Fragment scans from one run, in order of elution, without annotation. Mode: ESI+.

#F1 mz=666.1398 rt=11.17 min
m/z | Int. [%]
----- | -----
99.080 | 47
115.075 | 41
117.090 | 71
155.080 | 66
174.073 | 70
203.092 | 57
204.092 | 44
232.113 | 62
249.063 | 35
261.136 | 61
290.156 | 44
380.247 | 48
389.252 | 75
409.269 | 71
438.287 | 42
438.795 | 38
447.293 | 100
467.310 | 39
467.811 | 39
505.335 | 83
563.377 | 75
621.416 | 72

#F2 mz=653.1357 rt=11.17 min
m/z | Int. [%]
----- | -----
87.044 | 20
97.064 | 11
99.080 | 13
108.086 | 54
115.075 | 29
117.091 | 50
137.107 | 11
157.122 | 31
166.128 | 30
175.133 | 37
176.136 | 7
195.148 | 10
215.125 | 7
233.174 | 23
337.106 | 100
338.108 | 16
389.254 | 17
447.294 | 20
505.339 | 22
563.375 | 17
564.385 | 7
621.422 | 10

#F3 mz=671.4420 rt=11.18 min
m/z | Int. [%]
----- | -----
174.072 | 16
203.095 | 14
232.114 | 18
233.111 | 8
247.045 | 7
249.062 | 13
261.135 | 10
307.104 | 8
365.148 | 12
423.188 | 10
447.294 | 9
505.328 | 8
539.270 | 10
563.375 | 12
597.315 | 9
599.313 | 7
621.415 | 11
655.356 | 9
667.790 | 69
668.126 | 100
668.461 | 63
668.798 | 22

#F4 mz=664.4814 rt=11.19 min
m/z | Int. [%]
----- | -----
117.092 | 95
155.079 | 50
174.073 | 90
175.134 | 64
203.092 | 56
232.115 | 78
233.177 | 49
290.158 | 44
351.228 | 47
380.246 | 53
389.250 | 77
409.268 | 67
438.291 | 83
438.793 | 47
447.290 | 87
467.310 | 99
496.332 | 76
505.337 | 100
525.355 | 53
563.377 | 94
621.416 | 75
622.425 | 43

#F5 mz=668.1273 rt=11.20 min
m/z | Int. [%]
----- | -----
117.091 | 20
174.072 | 17
175.070 | 11
175.133 | 9
203.093 | 11
232.114 | 11
249.063 | 12
307.107 | 9
380.247 | 9
389.252 | 16
409.267 | 18
423.188 | 9
438.288 | 12
447.293 | 18
467.309 | 14
496.328 | 10
505.332 | 17
539.273 | 8
563.378 | 15
564.380 | 9
621.416 | 22
668.123 | 100

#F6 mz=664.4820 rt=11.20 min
m/z | Int. [%]
----- | -----
115.076 | 47
117.089 | 71
155.081 | 41
174.072 | 73
175.133 | 62
203.093 | 60
232.115 | 80
233.175 | 54
261.136 | 60
380.249 | 53
389.250 | 74
409.266 | 77
438.287 | 37
438.791 | 41
447.296 | 100
467.313 | 74
467.811 | 54
496.330 | 46
505.336 | 70
506.340 | 39
563.379 | 57
621.418 | 60

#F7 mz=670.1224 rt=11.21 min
m/z | Int. [%]
----- | -----
155.080 | 5
174.071 | 6
203.093 | 7
232.114 | 7
233.110 | 4
307.109 | 4
365.146 | 4
447.298 | 4
505.334 | 4
539.265 | 4
563.378 | 5
597.319 | 5
621.417 | 6
667.456 | 78
667.792 | 100
668.124 | 60
668.460 | 23

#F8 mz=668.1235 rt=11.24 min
m/z | Int. [%]
----- | -----
117.091 | 15
155.078 | 12
174.071 | 16
175.133 | 17
186.125 | 10
203.093 | 18
204.091 | 14
232.114 | 12
249.062 | 17
261.135 | 14
389.250 | 20
409.267 | 20
438.288 | 20
447.293 | 31
467.312 | 21
496.337 | 10
505.335 | 24
563.378 | 21
597.315 | 10
621.419 | 20
622.420 | 10
668.128 | 100

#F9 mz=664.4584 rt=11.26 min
m/z | Int. [%]
----- | -----
117.090 | 57
155.078 | 49
174.071 | 67
175.134 | 67
186.123 | 47
203.093 | 71
204.093 | 42
232.115 | 66
233.113 | 37
261.134 | 52
380.249 | 48
389.252 | 84
409.267 | 74
409.774 | 41
438.290 | 61
447.292 | 100
467.308 | 61
496.329 | 55
505.334 | 43
525.347 | 46
563.376 | 73
621.424 | 50

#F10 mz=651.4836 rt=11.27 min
m/z | Int. [%]
----- | -----
87.043 | 17
99.080 | 14
108.086 | 36
115.075 | 12
117.091 | 41
137.106 | 29
157.122 | 23
166.128 | 12
175.135 | 47
224.171 | 6
233.175 | 16
313.208 | 7
337.105 | 100
338.111 | 25
339.114 | 8
371.248 | 8
389.253 | 11
447.295 | 26
448.303 | 9
505.335 | 13
563.374 | 21
621.415 | 14

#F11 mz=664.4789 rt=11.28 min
m/z | Int. [%]
----- | -----
99.081 | 30
117.091 | 62
157.107 | 30
174.072 | 43
175.133 | 32
203.093 | 38
232.115 | 67
249.061 | 28
262.135 | 28
290.156 | 32
351.225 | 45
380.254 | 33
389.255 | 46
409.269 | 43
438.288 | 40
447.294 | 100
467.311 | 38
467.811 | 32
496.330 | 32
505.332 | 78
563.384 | 47
621.422 | 65

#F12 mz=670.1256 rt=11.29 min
m/z | Int. [%]
----- | -----
174.072 | 5
203.093 | 6
232.114 | 7
249.060 | 4
447.293 | 5
505.334 | 4
539.268 | 5
621.415 | 6
667.457 | 70
667.789 | 100
668.125 | 64
668.459 | 31

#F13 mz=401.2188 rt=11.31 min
m/z | Int. [%]
----- | -----
109.101 | 5
133.974 | 5
147.115 | 13
191.143 | 9
199.024 | 5
241.024 | 7
248.072 | 20
250.066 | 6
264.101 | 18
265.107 | 5
266.097 | 5
271.111 | 5
278.080 | 5
280.074 | 5
344.663 | 5
352.681 | 65
353.182 | 21
353.680 | 18
354.182 | 12
399.308 | 100

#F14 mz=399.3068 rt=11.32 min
m/z | Int. [%]
----- | -----
115.963 | 5
147.117 | 10
190.985 | 4
191.144 | 4
223.012 | 5
248.072 | 8
264.102 | 15
271.107 | 5
344.663 | 7
352.679 | 32
353.181 | 16
353.677 | 9
397.294 | 5
399.308 | 100

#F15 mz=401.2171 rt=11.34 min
m/z | Int. [%]
----- | -----
115.962 | 5
133.975 | 5
147.116 | 5
163.077 | 6
191.137 | 8
208.038 | 7
248.072 | 5
262.049 | 5
264.103 | 9
271.115 | 7
324.651 | 11
352.681 | 27
353.184 | 14
353.676 | 12
399.308 | 100

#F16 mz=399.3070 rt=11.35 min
m/z | Int. [%]
----- | -----
115.965 | 3
168.979 | 4
352.679 | 20
353.174 | 4
353.680 | 5
399.309 | 100

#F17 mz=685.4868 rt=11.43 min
m/z | Int. [%]
----- | -----
99.079 | 45
117.090 | 62
157.103 | 53
174.075 | 57
203.092 | 42
232.112 | 54
233.176 | 37
331.210 | 37
351.227 | 35
380.244 | 48
409.272 | 71
409.772 | 41
438.287 | 70
447.292 | 100
448.295 | 37
467.313 | 59
467.813 | 35
496.332 | 45
505.332 | 72
563.373 | 52
621.419 | 60
679.459 | 80

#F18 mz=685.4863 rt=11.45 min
m/z | Int. [%]
----- | -----
117.091 | 100
157.104 | 37
157.122 | 42
174.073 | 42
175.133 | 52
261.133 | 39
313.197 | 56
371.244 | 39
389.250 | 82
409.269 | 67
438.290 | 75
447.293 | 75
467.312 | 70
467.811 | 39
496.328 | 72
505.332 | 50
525.353 | 48
554.373 | 38
563.377 | 67
621.419 | 85
679.462 | 98
680.466 | 38

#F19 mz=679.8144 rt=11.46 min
m/z | Int. [%]
----- | -----
117.091 | 32
157.122 | 14
175.133 | 15
186.126 | 10
233.176 | 14
313.196 | 19
337.105 | 49
365.137 | 100
366.140 | 29
380.247 | 12
389.249 | 26
409.268 | 16
409.771 | 11
438.290 | 23
447.293 | 23
467.310 | 17
467.811 | 11
496.331 | 18
505.335 | 26
525.348 | 13
563.379 | 12
621.417 | 18

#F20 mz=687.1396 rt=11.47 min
m/z | Int. [%]
----- | -----
117.091 | 9
174.073 | 7
175.133 | 9
186.124 | 6
232.116 | 8
249.063 | 6
351.226 | 5
380.246 | 8
389.251 | 12
409.266 | 8
409.772 | 5
438.289 | 11
447.292 | 13
467.312 | 9
467.815 | 6
496.331 | 6
505.334 | 12
525.856 | 5
563.375 | 10
621.421 | 11
679.460 | 10
687.139 | 100

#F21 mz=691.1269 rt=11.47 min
m/z | Int. [%]
----- | -----
174.073 | 20
175.070 | 10
203.094 | 20
232.114 | 17
249.063 | 13
251.057 | 9
261.134 | 16
307.109 | 16
365.151 | 11
423.190 | 10
447.295 | 10
481.229 | 11
505.338 | 10
563.374 | 10
621.421 | 14
622.431 | 10
655.361 | 12
687.143 | 14
687.472 | 100
687.808 | 84
688.140 | 47
688.484 | 16

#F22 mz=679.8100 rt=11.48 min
m/z | Int. [%]
----- | -----
115.075 | 12
117.092 | 45
157.103 | 13
175.135 | 20
233.175 | 15
313.199 | 16
337.105 | 39
351.227 | 13
365.136 | 100
366.137 | 21
380.247 | 17
389.249 | 30
409.269 | 30
438.291 | 22
447.292 | 50
467.308 | 27
496.331 | 22
496.831 | 12
505.336 | 38
525.345 | 12
563.381 | 27
621.422 | 29

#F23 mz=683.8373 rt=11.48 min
m/z | Int. [%]
----- | -----
117.090 | 72
157.123 | 38
175.134 | 65
186.124 | 54
233.176 | 47
313.205 | 33
380.250 | 50
389.251 | 55
390.260 | 33
409.266 | 86
409.771 | 45
438.289 | 100
438.796 | 36
447.292 | 89
467.308 | 57
467.813 | 36
496.332 | 50
505.337 | 94
525.351 | 42
563.377 | 76
621.420 | 74
679.462 | 66

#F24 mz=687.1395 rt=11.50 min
m/z | Int. [%]
----- | -----
117.091 | 9
174.073 | 6
175.133 | 6
186.126 | 6
232.115 | 5
313.201 | 6
351.227 | 5
371.236 | 5
380.248 | 6
389.250 | 10
409.267 | 10
438.287 | 9
438.791 | 5
447.294 | 14
467.309 | 11
496.334 | 10
505.335 | 9
525.350 | 5
563.376 | 8
621.421 | 12
679.459 | 12
687.140 | 100

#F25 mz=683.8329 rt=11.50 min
m/z | Int. [%]
----- | -----
117.092 | 75
157.105 | 35
175.133 | 51
186.126 | 46
233.176 | 34
331.211 | 34
366.142 | 37
380.246 | 47
389.252 | 87
409.266 | 100
438.289 | 72
438.792 | 42
447.293 | 97
467.310 | 84
467.812 | 45
496.333 | 48
505.337 | 84
525.355 | 61
554.374 | 32
563.377 | 73
621.424 | 56
679.460 | 89

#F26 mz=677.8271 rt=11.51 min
m/z | Int. [%]
----- | -----
117.091 | 18
157.122 | 13
175.134 | 16
186.123 | 17
233.175 | 14
337.105 | 43
351.229 | 17
365.138 | 100
366.140 | 19
380.245 | 27
389.253 | 28
409.270 | 25
409.769 | 18
438.288 | 24
447.293 | 30
467.313 | 34
467.818 | 17
496.333 | 19
505.336 | 28
525.355 | 16
563.381 | 19
621.414 | 16

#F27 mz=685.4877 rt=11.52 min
m/z | Int. [%]
----- | -----
117.091 | 59
157.103 | 38
174.072 | 28
175.133 | 54
331.209 | 31
371.240 | 38
380.246 | 47
389.251 | 60
409.269 | 61
409.771 | 29
438.290 | 59
438.791 | 34
447.294 | 100
467.310 | 54
467.813 | 31
496.332 | 47
505.336 | 71
525.352 | 42
563.379 | 63
621.419 | 61
622.424 | 40
679.463 | 68

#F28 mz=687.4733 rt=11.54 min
m/z | Int. [%]
----- | -----
117.090 | 10
186.125 | 6
203.092 | 6
371.242 | 8
380.248 | 13
389.254 | 14
409.267 | 15
409.771 | 6
438.289 | 15
438.795 | 7
447.292 | 19
467.310 | 14
467.811 | 9
496.331 | 10
505.335 | 17
525.351 | 10
554.375 | 6
563.378 | 11
621.417 | 15
622.422 | 6
679.463 | 15
687.474 | 100

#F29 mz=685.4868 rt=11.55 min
m/z | Int. [%]
----- | -----
99.081 | 46
117.091 | 75
175.134 | 64
186.126 | 42
203.093 | 43
233.176 | 45
380.248 | 54
389.252 | 95
409.269 | 69
409.769 | 56
438.289 | 96
438.790 | 47
447.294 | 84
467.309 | 88
467.809 | 43
496.332 | 77
505.335 | 100
525.352 | 60
554.375 | 45
563.379 | 98
621.420 | 94
679.460 | 98

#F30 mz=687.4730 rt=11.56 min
m/z | Int. [%]
----- | -----
117.091 | 11
175.133 | 7
186.124 | 6
313.198 | 8
380.245 | 9
389.251 | 13
409.266 | 11
409.771 | 7
438.287 | 14
438.790 | 6
447.290 | 15
467.310 | 12
467.811 | 8
496.328 | 9
505.334 | 16
525.353 | 8
554.376 | 6
563.374 | 11
621.418 | 13
679.459 | 18
680.467 | 6
687.472 | 100

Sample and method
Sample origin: Homo sapiens
Mass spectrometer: maXis
Preparation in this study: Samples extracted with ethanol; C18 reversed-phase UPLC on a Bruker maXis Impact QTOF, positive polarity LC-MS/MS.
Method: C18 RP-UPLC maXis Impact positive mode
Clinical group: healthy late preterm infant
Material: feces
Keywords: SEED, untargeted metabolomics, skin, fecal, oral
